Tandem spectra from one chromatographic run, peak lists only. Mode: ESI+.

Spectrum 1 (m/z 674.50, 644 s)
355.067 | 27 / 429.085 | 63 / 635.273 | 27 / 651.254 | 100 / 652.250 | 82 / 653.261 | 51 / 654.271 | 27 / 654.355 | 29 / 655.287 | 30 / 656.280 | 40 / 657.314 | 63 / 661.266 | 30 / 661.352 | 30 / 664.432 | 27 / 665.210 | 27 / 667.226 | 93 / 668.360 | 31 / 669.233 | 30

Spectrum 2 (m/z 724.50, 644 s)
608.127 | 41 / 698.787 | 92 / 699.287 | 54 / 701.366 | 100 / 702.357 | 57 / 707.436 | 56 / 708.459 | 54 / 709.265 | 49 / 710.275 | 51 / 713.277 | 60 / 713.414 | 41 / 717.376 | 53 / 717.758 | 50 / 718.279 | 41 / 718.776 | 41 / 720.464 | 41 / 721.351 | 41 / 722.468 | 62

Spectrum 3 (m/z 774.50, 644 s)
414.298 | 54 / 752.307 | 56 / 752.481 | 68 / 753.314 | 48 / 755.463 | 37 / 757.355 | 54 / 758.219 | 99 / 759.243 | 60 / 763.448 | 54 / 764.118 | 37 / 764.887 | 36 / 765.410 | 69 / 767.211 | 37 / 768.145 | 40 / 768.713 | 39 / 770.367 | 100 / 771.384 | 36 / 772.350 | 39

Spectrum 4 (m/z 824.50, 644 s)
801.395 | 89 / 803.496 | 39 / 804.510 | 40 / 807.518 | 39 / 809.336 | 79 / 809.511 | 38 / 810.329 | 73 / 812.489 | 50 / 812.922 | 85 / 813.315 | 66 / 813.510 | 50 / 816.418 | 40 / 817.430 | 100 / 817.511 | 46 / 820.394 | 39 / 821.406 | 46 / 821.521 | 61 / 824.490 | 47

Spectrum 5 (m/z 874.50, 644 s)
849.030 | 15 / 850.296 | 15 / 854.355 | 23 / 854.539 | 21 / 857.132 | 32 / 857.348 | 26 / 857.538 | 21 / 857.741 | 22 / 857.947 | 23 / 858.353 | 16 / 859.515 | 17 / 859.715 | 19 / 860.971 | 16 / 861.448 | 100 / 862.442 | 29 / 862.868 | 19 / 863.424 | 19 / 867.537 | 18

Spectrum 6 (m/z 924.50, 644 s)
901.362 | 24 / 901.576 | 22 / 902.182 | 24 / 902.390 | 21 / 902.558 | 29 / 904.817 | 24 / 905.158 | 24 / 905.469 | 100 / 905.565 | 25 / 906.468 | 42 / 907.473 | 24 / 909.562 | 26 / 911.559 | 28 / 915.575 | 21 / 918.578 | 30 / 920.998 | 23 / 921.486 | 29 / 922.535 | 31

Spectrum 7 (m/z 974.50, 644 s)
950.534 | 22 / 951.546 | 24 / 953.574 | 23 / 954.386 | 27 / 955.942 | 21 / 957.786 | 21 / 960.370 | 24 / 960.605 | 29 / 960.839 | 24 / 962.150 | 23 / 963.592 | 25 / 964.596 | 23 / 965.517 | 100 / 966.542 | 65 / 967.533 | 36 / 968.609 | 26 / 969.213 | 27 / 972.603 | 40

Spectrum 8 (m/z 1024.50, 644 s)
995.409 | 32 / 1004.396 | 29 / 1005.533 | 29 / 1007.623 | 32 / 1008.343 | 32 / 1009.540 | 100 / 1010.567 | 50 / 1011.540 | 34 / 1011.635 | 41 / 1012.430 | 35 / 1013.429 | 37 / 1015.648 | 39 / 1016.140 | 32 / 1016.420 | 38 / 1016.637 | 28 / 1017.024 | 32 / 1017.358 | 32 / 1020.608 | 28

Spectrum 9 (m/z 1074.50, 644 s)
1051.238 | 18 / 1053.585 | 100 / 1054.241 | 15 / 1054.583 | 47 / 1055.583 | 42 / 1056.605 | 20 / 1060.644 | 14 / 1061.373 | 14 / 1061.642 | 14 / 1062.274 | 16 / 1062.566 | 16 / 1065.186 | 16 / 1067.607 | 16 / 1067.927 | 17 / 1069.460 | 17 / 1071.669 | 29 / 1071.930 | 14 / 1072.471 | 18

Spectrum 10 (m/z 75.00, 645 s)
51.023 | 3 / 53.001 | 9 / 53.038 | 7 / 55.055 | 4 / 56.016 | 2 / 56.050 | 2 / 59.049 | 100 / 60.045 | 10 / 60.080 | 5 / 61.036 | 18 / 65.037 | 4 / 69.042 | 19 / 70.065 | 9 / 72.080 | 9

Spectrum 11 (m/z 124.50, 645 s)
58.066 | 45 / 59.050 | 24 / 59.072 | 18 / 65.038 | 13 / 70.065 | 18 / 72.080 | 15 / 73.066 | 14 / 79.056 | 6 / 83.054 | 7 / 84.082 | 7 / 86.068 | 6 / 114.069 | 8 / 114.090 | 6 / 116.070 | 7 / 118.086 | 100 / 119.089 | 10 / 120.085 | 9 / 121.031 | 9

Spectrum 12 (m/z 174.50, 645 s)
59.050 | 21 / 73.065 | 19 / 89.068 | 26 / 110.070 | 20 / 117.062 | 18 / 120.082 | 28 / 128.063 | 22 / 135.043 | 49 / 149.023 | 66 / 157.106 | 27 / 159.079 | 25 / 161.098 | 20 / 162.112 | 100 / 163.039 | 19 / 163.116 | 21 / 169.122 | 21 / 171.091 | 20 / 171.150 | 20

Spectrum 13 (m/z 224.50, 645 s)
91.054 | 24 / 93.070 | 19 / 118.066 | 22 / 121.065 | 19 / 133.098 | 25 / 145.097 | 21 / 149.020 | 100 / 159.064 | 52 / 165.055 | 32 / 166.069 | 22 / 173.081 | 25 / 177.055 | 23 / 177.129 | 22 / 205.158 | 93 / 207.160 | 30 / 217.101 | 39 / 219.172 | 29 / 220.179 | 44

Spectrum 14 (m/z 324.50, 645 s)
85.029 | 33 / 174.094 | 18 / 190.089 | 20 / 191.083 | 18 / 215.122 | 18 / 216.106 | 22 / 241.098 | 29 / 242.114 | 18 / 255.116 | 30 / 283.116 | 30 / 287.138 | 21 / 291.135 | 17 / 300.218 | 20 / 301.125 | 62 / 310.203 | 100 / 311.204 | 33 / 315.134 | 90 / 316.142 | 27

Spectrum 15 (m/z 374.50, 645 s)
89.059 | 21 / 112.895 | 21 / 133.087 | 33 / 149.024 | 63 / 175.100 | 26 / 177.110 | 23 / 199.925 | 20 / 266.996 | 33 / 325.150 | 23 / 342.139 | 20 / 353.181 | 36 / 355.071 | 57 / 355.125 | 42 / 356.068 | 29 / 362.153 | 35 / 367.212 | 30 / 371.102 | 100 / 372.102 | 29

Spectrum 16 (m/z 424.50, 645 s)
87.043 | 16 / 89.058 | 78 / 133.084 | 100 / 134.088 | 15 / 139.110 | 13 / 175.092 | 22 / 177.112 | 57 / 185.116 | 47 / 221.083 | 17 / 221.136 | 15 / 265.162 | 16 / 299.137 | 21 / 353.220 | 30 / 405.183 | 33 / 409.178 | 19 / 411.255 | 68 / 412.251 | 21 / 415.201 | 14

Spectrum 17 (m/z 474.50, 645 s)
133.085 | 32 / 147.063 | 28 / 221.083 | 31 / 295.104 | 28 / 303.133 | 34 / 341.013 | 86 / 343.014 | 27 / 369.118 | 33 / 429.088 | 59 / 430.088 | 47 / 445.118 | 99 / 446.115 | 31 / 450.217 | 43 / 451.212 | 100 / 452.221 | 31 / 453.209 | 36 / 459.175 | 30 / 465.325 | 52

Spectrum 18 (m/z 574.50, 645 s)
343.164 | 100 / 344.168 | 51 / 345.169 | 11 / 464.217 | 5 / 465.219 | 4 / 466.233 | 24 / 467.240 | 34 / 468.245 | 12 / 562.375 | 7 / 563.399 | 3 / 567.341 | 3 / 569.281 | 3 / 570.310 | 2

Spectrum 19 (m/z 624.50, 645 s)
355.069 | 16 / 365.148 | 18 / 381.121 | 40 / 382.121 | 11 / 506.201 | 10 / 606.393 | 10 / 610.182 | 24 / 611.188 | 12 / 611.285 | 17 / 612.183 | 12 / 613.298 | 100 / 614.304 | 43 / 615.300 | 12 / 615.435 | 15 / 617.465 | 17 / 618.476 | 11 / 619.485 | 26 / 620.491 | 11

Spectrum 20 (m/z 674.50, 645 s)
341.018 | 25 / 355.071 | 24 / 429.088 | 46 / 430.086 | 22 / 528.186 | 20 / 651.253 | 100 / 652.253 | 38 / 653.323 | 20 / 654.279 | 20 / 655.293 | 23 / 656.298 | 21 / 661.279 | 31 / 662.286 | 19 / 665.216 | 33 / 667.226 | 74 / 668.250 | 19 / 669.360 | 26 / 671.316 | 31

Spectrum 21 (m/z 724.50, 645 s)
177.086 | 33 / 318.717 | 32 / 608.129 | 52 / 610.126 | 35 / 645.326 | 49 / 667.230 | 39 / 698.780 | 47 / 699.284 | 33 / 701.367 | 35 / 704.341 | 55 / 707.301 | 37 / 707.413 | 55 / 708.373 | 38 / 709.223 | 33 / 710.366 | 32 / 711.281 | 100 / 712.101 | 36 / 714.324 | 46

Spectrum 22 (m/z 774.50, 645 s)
414.298 | 43 / 752.469 | 54 / 754.453 | 40 / 756.375 | 35 / 757.370 | 59 / 758.221 | 71 / 758.435 | 37 / 759.230 | 55 / 760.222 | 50 / 761.226 | 40 / 761.488 | 35 / 766.145 | 44 / 766.450 | 39 / 768.486 | 66 / 769.475 | 51 / 770.370 | 73 / 771.379 | 100 / 772.272 | 46

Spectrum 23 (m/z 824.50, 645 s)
801.396 | 80 / 802.383 | 59 / 802.499 | 55 / 805.412 | 50 / 809.117 | 53 / 809.346 | 70 / 809.502 | 71 / 810.338 | 84 / 812.803 | 53 / 813.322 | 100 / 813.728 | 48 / 817.416 | 70 / 817.498 | 75 / 818.436 | 54 / 820.341 | 72 / 820.478 | 63 / 821.304 | 54 / 821.517 | 56

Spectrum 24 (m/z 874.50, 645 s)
849.284 | 27 / 851.974 | 35 / 853.224 | 27 / 853.351 | 28 / 853.928 | 31 / 854.140 | 27 / 857.345 | 41 / 857.536 | 45 / 857.745 | 30 / 858.136 | 28 / 861.443 | 100 / 862.463 | 45 / 862.735 | 36 / 863.452 | 30 / 865.524 | 41 / 867.505 | 33 / 869.860 | 29 / 872.549 | 36

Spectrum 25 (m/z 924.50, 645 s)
898.374 | 20 / 900.567 | 30 / 901.560 | 20 / 902.377 | 24 / 905.475 | 100 / 906.230 | 22 / 906.461 | 69 / 909.382 | 20 / 909.732 | 17 / 911.232 | 17 / 912.545 | 19 / 915.378 | 17 / 915.568 | 21 / 916.389 | 17 / 918.956 | 17 / 921.431 | 23 / 921.507 | 18 / 922.525 | 29

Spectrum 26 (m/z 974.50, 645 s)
950.550 | 18 / 950.973 | 17 / 951.502 | 16 / 953.406 | 19 / 957.437 | 21 / 960.127 | 22 / 960.374 | 28 / 960.615 | 28 / 961.970 | 18 / 965.520 | 100 / 966.528 | 42 / 967.122 | 25 / 967.320 | 25 / 967.542 | 17 / 967.965 | 20 / 970.388 | 24 / 971.395 | 16 / 971.595 | 29

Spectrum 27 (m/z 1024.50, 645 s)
994.404 | 29 / 997.610 | 23 / 1001.205 | 23 / 1002.627 | 27 / 1009.556 | 100 / 1010.569 | 77 / 1011.552 | 24 / 1014.220 | 22 / 1014.467 | 27 / 1015.633 | 39 / 1016.146 | 24 / 1016.396 | 27 / 1016.637 | 40 / 1017.008 | 23 / 1019.646 | 30 / 1020.461 | 28 / 1021.268 | 26 / 1022.126 | 24

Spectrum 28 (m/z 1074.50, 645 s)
1051.819 | 34 / 1052.597 | 25 / 1053.365 | 25 / 1053.573 | 100 / 1053.832 | 23 / 1054.592 | 60 / 1054.898 | 25 / 1055.312 | 23 / 1055.573 | 45 / 1058.661 | 23 / 1060.842 | 27 / 1061.326 | 23 / 1063.635 | 23 / 1066.457 | 26 / 1066.660 | 24 / 1070.607 | 24 / 1071.408 | 34 / 1071.678 | 23

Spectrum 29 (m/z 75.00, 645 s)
53.003 | 18 / 53.038 | 2 / 56.961 | 3 / 58.066 | 4 / 59.050 | 100 / 60.053 | 12 / 60.081 | 10 / 61.035 | 33 / 65.039 | 8 / 69.044 | 17 / 70.065 | 7 / 72.079 | 6

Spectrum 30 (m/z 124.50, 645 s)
58.032 | 9 / 58.064 | 52 / 59.048 | 22 / 59.071 | 18 / 65.038 | 9 / 70.064 | 23 / 72.080 | 22 / 86.095 | 10 / 91.052 | 9 / 93.034 | 9 / 107.072 | 9 / 108.077 | 11 / 115.051 | 13 / 116.062 | 9 / 118.085 | 100 / 119.087 | 9 / 121.027 | 21 / 122.093 | 8

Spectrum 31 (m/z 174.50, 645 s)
67.054 | 26 / 84.960 | 25 / 91.052 | 31 / 94.054 | 19 / 110.062 | 19 / 115.052 | 28 / 120.077 | 33 / 121.089 | 27 / 129.069 | 19 / 130.064 | 25 / 133.063 | 20 / 135.043 | 31 / 135.107 | 30 / 136.073 | 22 / 149.023 | 39 / 151.069 | 24 / 162.112 | 100 / 170.095 | 38

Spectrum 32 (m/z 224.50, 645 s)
69.069 | 21 / 73.066 | 26 / 77.039 | 24 / 91.055 | 36 / 131.087 | 23 / 143.085 | 23 / 147.074 | 24 / 149.024 | 100 / 150.029 | 23 / 159.066 | 36 / 165.055 | 26 / 177.057 | 22 / 188.075 | 20 / 191.115 | 29 / 205.159 | 88 / 207.164 | 21 / 217.105 | 36 / 220.183 | 51

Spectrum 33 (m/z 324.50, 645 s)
85.028 | 36 / 174.090 | 21 / 203.086 | 18 / 216.096 | 20 / 227.115 | 18 / 241.098 | 31 / 243.120 | 17 / 255.113 | 33 / 283.108 | 22 / 287.141 | 22 / 297.120 | 19 / 300.221 | 27 / 301.123 | 67 / 310.202 | 83 / 311.203 | 23 / 315.131 | 100 / 316.139 | 19 / 317.117 | 28

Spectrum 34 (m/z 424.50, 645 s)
89.058 | 57 / 112.894 | 14 / 131.068 | 21 / 133.085 | 87 / 175.092 | 15 / 177.110 | 56 / 185.118 | 47 / 221.138 | 14 / 265.162 | 16 / 299.134 | 20 / 341.009 | 14 / 353.216 | 24 / 401.232 | 13 / 405.184 | 44 / 411.254 | 100 / 412.262 | 35 / 415.251 | 21 / 416.248 | 13

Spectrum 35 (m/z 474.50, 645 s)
147.066 | 42 / 207.033 | 26 / 221.083 | 39 / 295.102 | 32 / 303.139 | 24 / 341.021 | 100 / 342.019 | 37 / 429.088 | 66 / 431.094 | 24 / 445.121 | 81 / 446.120 | 36 / 447.123 | 48 / 450.222 | 37 / 451.209 | 61 / 453.219 | 36 / 459.289 | 26 / 460.170 | 24 / 468.233 | 32

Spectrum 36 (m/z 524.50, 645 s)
133.086 | 26 / 147.065 | 18 / 281.051 | 100 / 283.050 | 19 / 326.973 | 16 / 341.017 | 17 / 415.035 | 23 / 503.109 | 41 / 503.342 | 17 / 505.218 | 21 / 506.107 | 23 / 508.317 | 19 / 509.296 | 18 / 516.829 | 19 / 519.141 | 22 / 520.135 | 16 / 521.211 | 18 / 522.183 | 26

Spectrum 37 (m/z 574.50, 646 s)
343.167 | 100 / 344.171 | 51 / 345.173 | 10 / 464.221 | 7 / 465.228 | 5 / 466.236 | 26 / 467.245 | 27 / 468.248 | 12 / 469.251 | 2 / 545.359 | 2 / 559.473 | 2 / 561.484 | 3 / 562.380 | 10 / 563.380 | 4 / 567.339 | 3 / 569.300 | 3 / 570.312 | 3

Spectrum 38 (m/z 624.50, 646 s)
355.067 | 16 / 365.147 | 18 / 381.124 | 37 / 506.207 | 10 / 606.406 | 21 / 607.413 | 14 / 610.189 | 18 / 611.179 | 13 / 611.277 | 22 / 612.188 | 9 / 612.286 | 9 / 613.300 | 100 / 614.305 | 36 / 615.308 | 13 / 615.451 | 10 / 617.466 | 20 / 619.489 | 30 / 620.492 | 9

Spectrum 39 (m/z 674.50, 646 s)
403.104 | 28 / 429.096 | 41 / 651.262 | 100 / 652.256 | 45 / 653.249 | 32 / 654.351 | 43 / 656.315 | 30 / 657.256 | 29 / 659.293 | 27 / 661.301 | 31 / 663.278 | 28 / 664.411 | 45 / 665.222 | 28 / 667.226 | 80 / 668.242 | 28 / 669.228 | 31 / 669.358 | 33 / 672.302 | 38

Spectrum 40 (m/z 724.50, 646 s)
610.131 | 38 / 667.235 | 80 / 668.241 | 37 / 698.789 | 52 / 699.294 | 47 / 699.793 | 75 / 701.378 | 100 / 702.269 | 36 / 702.388 | 44 / 707.435 | 59 / 708.451 | 39 / 709.279 | 36 / 710.283 | 74 / 713.306 | 53 / 713.397 | 61 / 714.350 | 40 / 715.323 | 51 / 721.272 | 60

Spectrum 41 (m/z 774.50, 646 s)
414.302 | 38 / 752.479 | 38 / 753.281 | 38 / 755.427 | 41 / 757.376 | 81 / 758.226 | 82 / 758.446 | 41 / 759.232 | 46 / 760.226 | 40 / 761.285 | 38 / 762.480 | 35 / 763.490 | 42 / 765.421 | 44 / 766.241 | 47 / 767.220 | 45 / 768.468 | 58 / 770.377 | 100 / 771.391 | 54

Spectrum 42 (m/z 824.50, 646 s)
801.407 | 52 / 802.404 | 70 / 804.392 | 54 / 807.332 | 58 / 808.836 | 69 / 809.338 | 100 / 809.510 | 48 / 810.469 | 56 / 810.514 | 62 / 812.715 | 52 / 813.316 | 67 / 817.021 | 46 / 817.432 | 58 / 818.424 | 59 / 820.530 | 52 / 820.830 | 48 / 821.110 | 90 / 824.503 | 65

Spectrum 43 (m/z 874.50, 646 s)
851.338 | 26 / 853.535 | 26 / 853.740 | 27 / 853.937 | 29 / 854.150 | 26 / 856.542 | 31 / 857.352 | 67 / 857.740 | 52 / 857.936 | 40 / 858.528 | 33 / 860.538 | 42 / 861.451 | 100 / 863.448 | 28 / 864.542 | 28 / 864.954 | 28 / 866.532 | 31 / 869.233 | 43 / 869.542 | 32

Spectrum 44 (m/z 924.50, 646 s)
895.374 | 19 / 899.187 | 20 / 900.567 | 26 / 901.565 | 22 / 901.963 | 37 / 902.161 | 23 / 902.575 | 27 / 905.087 | 22 / 905.366 | 30 / 905.477 | 100 / 905.560 | 22 / 906.483 | 54 / 907.476 | 20 / 909.334 | 25 / 914.397 | 20 / 914.585 | 26 / 921.368 | 28 / 921.500 | 25

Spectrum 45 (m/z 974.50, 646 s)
947.213 | 47 / 948.371 | 48 / 950.557 | 46 / 955.394 | 62 / 956.589 | 45 / 958.919 | 50 / 960.350 | 65 / 960.603 | 64 / 960.861 | 57 / 961.107 | 53 / 963.550 | 45 / 964.470 | 54 / 965.407 | 59 / 965.522 | 100 / 966.537 | 91 / 967.150 | 53 / 967.538 | 62 / 967.780 | 49

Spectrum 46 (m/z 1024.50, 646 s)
988.118 | 49 / 988.375 | 44 / 992.109 | 46 / 1008.243 | 41 / 1009.551 | 83 / 1009.611 | 45 / 1009.833 | 48 / 1010.584 | 100 / 1013.010 | 51 / 1016.401 | 88 / 1016.648 | 60 / 1017.206 | 53 / 1017.626 | 93 / 1019.083 | 47 / 1019.596 | 56 / 1020.620 | 46 / 1021.637 | 44 / 1022.654 | 40

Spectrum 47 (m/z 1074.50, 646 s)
1043.891 | 27 / 1051.061 | 34 / 1051.582 | 41 / 1053.418 | 29 / 1053.576 | 100 / 1054.574 | 95 / 1055.561 | 79 / 1056.530 | 32 / 1057.653 | 30 / 1058.414 | 44 / 1058.636 | 54 / 1060.660 | 31 / 1061.330 | 27 / 1066.075 | 32 / 1069.647 | 26 / 1069.877 | 30 / 1070.170 | 38 / 1070.628 | 37

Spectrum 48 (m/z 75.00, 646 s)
53.001 | 12 / 53.038 | 5 / 57.061 | 2 / 59.050 | 100 / 60.054 | 7 / 61.035 | 14 / 69.043 | 11 / 70.045 | 2 / 70.065 | 6

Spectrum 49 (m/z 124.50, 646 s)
56.048 | 8 / 58.064 | 67 / 59.048 | 24 / 59.070 | 15 / 61.037 | 8 / 65.037 | 20 / 67.052 | 9 / 70.065 | 21 / 72.081 | 16 / 73.065 | 8 / 91.053 | 11 / 109.077 | 7 / 114.086 | 9 / 116.070 | 12 / 117.070 | 14 / 118.085 | 100 / 121.029 | 13 / 122.096 | 11

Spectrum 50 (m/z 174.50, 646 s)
79.054 | 22 / 84.960 | 22 / 91.053 | 32 / 120.081 | 35 / 130.074 | 25 / 132.080 | 21 / 135.044 | 35 / 135.100 | 26 / 149.022 | 69 / 151.111 | 21 / 152.067 | 22 / 156.078 | 25 / 157.090 | 27 / 158.095 | 21 / 161.094 | 23 / 162.110 | 100 / 163.121 | 24 / 170.095 | 24

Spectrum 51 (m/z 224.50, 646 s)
73.064 | 20 / 93.071 | 19 / 121.031 | 17 / 129.070 | 19 / 131.105 | 16 / 141.003 | 16 / 146.065 | 15 / 149.024 | 100 / 159.067 | 27 / 165.055 | 18 / 177.057 | 17 / 177.132 | 17 / 205.159 | 85 / 206.162 | 24 / 207.170 | 30 / 217.105 | 22 / 219.176 | 30 / 220.185 | 25

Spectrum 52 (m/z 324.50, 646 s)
85.028 | 43 / 114.890 | 23 / 174.094 | 22 / 190.085 | 28 / 201.045 | 29 / 212.097 | 34 / 215.118 | 45 / 227.115 | 29 / 231.110 | 25 / 241.092 | 39 / 255.112 | 25 / 283.107 | 45 / 300.219 | 24 / 301.120 | 51 / 310.202 | 79 / 311.202 | 39 / 315.133 | 100 / 317.117 | 26

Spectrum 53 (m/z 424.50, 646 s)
89.059 | 66 / 112.896 | 13 / 133.085 | 100 / 149.025 | 14 / 175.098 | 18 / 177.112 | 45 / 185.112 | 20 / 207.031 | 12 / 221.086 | 17 / 265.163 | 18 / 299.146 | 19 / 353.219 | 12 / 354.207 | 14 / 405.186 | 29 / 409.178 | 18 / 411.189 | 13 / 411.257 | 84 / 412.261 | 23

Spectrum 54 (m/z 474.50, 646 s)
207.033 | 24 / 221.088 | 29 / 295.108 | 27 / 341.021 | 79 / 342.025 | 25 / 369.123 | 30 / 429.088 | 57 / 430.096 | 31 / 445.124 | 100 / 446.122 | 42 / 447.122 | 35 / 449.216 | 25 / 450.219 | 38 / 451.220 | 34 / 453.214 | 36 / 457.288 | 24 / 459.175 | 30 / 469.223 | 29

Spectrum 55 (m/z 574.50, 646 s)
343.165 | 100 / 344.170 | 92 / 345.172 | 9 / 464.217 | 4 / 465.222 | 4 / 466.236 | 18 / 467.245 | 27 / 468.246 | 8 / 559.470 | 2 / 562.376 | 7 / 563.380 | 2 / 564.352 | 3 / 569.289 | 3

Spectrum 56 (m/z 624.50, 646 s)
355.069 | 21 / 365.148 | 20 / 381.121 | 45 / 382.125 | 13 / 606.408 | 41 / 607.406 | 16 / 609.283 | 10 / 610.182 | 28 / 611.183 | 16 / 611.278 | 21 / 612.176 | 12 / 613.300 | 100 / 614.301 | 39 / 615.299 | 16 / 615.436 | 12 / 617.462 | 16 / 619.486 | 36 / 620.496 | 12

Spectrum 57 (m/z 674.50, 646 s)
341.023 | 32 / 419.077 | 29 / 429.091 | 42 / 651.258 | 100 / 652.254 | 73 / 654.363 | 34 / 655.293 | 36 / 657.252 | 33 / 657.329 | 39 / 658.330 | 29 / 659.295 | 47 / 661.287 | 50 / 667.221 | 44 / 668.243 | 53 / 669.260 | 41 / 669.359 | 42 / 670.347 | 44 / 672.317 | 32

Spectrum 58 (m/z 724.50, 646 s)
608.138 | 46 / 609.124 | 48 / 625.142 | 64 / 627.123 | 50 / 692.227 | 63 / 701.315 | 59 / 701.387 | 100 / 704.373 | 64 / 705.271 | 51 / 706.427 | 51 / 708.465 | 58 / 709.440 | 70 / 711.343 | 51 / 712.279 | 64 / 716.333 | 82 / 717.358 | 99 / 719.395 | 54 / 722.402 | 95

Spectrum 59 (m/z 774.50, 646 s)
751.469 | 54 / 752.322 | 68 / 753.334 | 48 / 757.414 | 32 / 758.259 | 28 / 758.447 | 49 / 760.232 | 47 / 761.356 | 27 / 764.110 | 30 / 765.463 | 28 / 766.473 | 35 / 768.501 | 31 / 768.699 | 54 / 769.813 | 28 / 770.377 | 100 / 770.452 | 34 / 771.316 | 29 / 771.397 | 68

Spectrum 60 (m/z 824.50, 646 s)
801.373 | 52 / 808.350 | 53 / 808.836 | 47 / 809.326 | 100 / 809.507 | 39 / 810.281 | 42 / 810.349 | 55 / 812.505 | 49 / 812.939 | 58 / 813.310 | 37 / 813.721 | 50 / 814.504 | 42 / 816.377 | 37 / 817.382 | 64 / 817.444 | 69 / 820.526 | 56 / 820.840 | 42 / 824.512 | 60

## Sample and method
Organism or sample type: Homo sapiens
Instrument: TripleTOF 5600+
Study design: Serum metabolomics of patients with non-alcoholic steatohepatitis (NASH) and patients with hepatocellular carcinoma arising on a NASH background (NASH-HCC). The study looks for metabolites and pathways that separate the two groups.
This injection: clinical group: NASH without carcinoma; material: serum; method: SWATH positive mode
Title: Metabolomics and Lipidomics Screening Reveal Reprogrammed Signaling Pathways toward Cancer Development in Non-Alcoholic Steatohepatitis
